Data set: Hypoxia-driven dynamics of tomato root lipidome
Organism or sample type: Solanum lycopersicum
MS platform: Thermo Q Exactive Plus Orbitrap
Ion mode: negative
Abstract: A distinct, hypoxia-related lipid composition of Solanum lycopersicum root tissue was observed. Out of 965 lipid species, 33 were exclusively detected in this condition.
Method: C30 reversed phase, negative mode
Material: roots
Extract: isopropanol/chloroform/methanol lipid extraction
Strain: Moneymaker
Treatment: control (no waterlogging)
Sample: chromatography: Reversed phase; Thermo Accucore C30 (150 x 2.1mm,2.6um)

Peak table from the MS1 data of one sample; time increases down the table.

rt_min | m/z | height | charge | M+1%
14.20 | 835.5348 | 4.9e5 | 1 | 48
14.20 | 790.5610 | 2.7e5 | 1 | 48
14.20 | 144.9767 | 2.5e5 | - | -
14.20 | 100.9658 | 7.5e4 | - | -
14.25 | 529.5313 | 2.1e5 | 1 | 36
14.25 | 397.3688 | 2.0e5 | 1 | 31
14.25 | 600.5213 | 8.2e4 | - | -
14.28 | 805.5714 | 5.1e5 | 1 | 59
14.28 | 642.5200 | 2.4e5 | - | -
14.28 | 851.5771 | 2.2e5 | 1 | 69
14.28 | 113.0229 | 2.1e5 | - | -
14.28 | 565.5099 | 1.0e5 | 1 | 46
14.28 | 158.9675 | 9.9e4 | - | -
14.30 | 812.5453 | 2.2e5 | 1 | 43
14.30 | 688.5085 | 1.5e5 | - | -
14.30 | 687.5216 | 1.2e5 | - | -
14.30 | 115.9595 | 1.0e5 | - | -
14.30 | 159.0389 | 9.7e4 | - | -
14.30 | 115.9149 | 9.2e4 | - | -
14.30 | 592.5284 | 8.0e4 | 1 | 39
14.30 | 671.4662 | 6.6e4 | - | -
14.30 | 675.4641 | 6.0e4 | 1 | 50
14.33 | 142.9278 | 4.2e5 | - | -
14.33 | 987.6261 | 2.1e5 | 1 | 73
14.33 | 112.9799 | 1.7e5 | - | -
14.33 | 145.9256 | 1.0e5 | - | -
14.33 | 437.2059 | 8.3e4 | - | -
14.33 | 115.9227 | 8.1e4 | - | -
14.33 | 180.9726 | 7.4e4 | - | -
14.33 | 160.9901 | 7.2e4 | - | -
14.33 | 116.9677 | 5.8e4 | - | -
14.33 | 116.9313 | 5.7e4 | - | -
14.33 | 919.5645 | 5.6e4 | 1 | 68
14.36 | 133.9224 | 5.8e5 | - | -
14.36 | 118.9229 | 5.8e5 | - | -
14.36 | 117.9177 | 4.7e5 | - | -
14.36 | 114.9327 | 4.6e5 | - | -
14.36 | 200.8583 | 4.5e5 | - | -
14.36 | 145.9301 | 3.5e5 | - | -
14.36 | 147.9201 | 2.4e5 | - | -
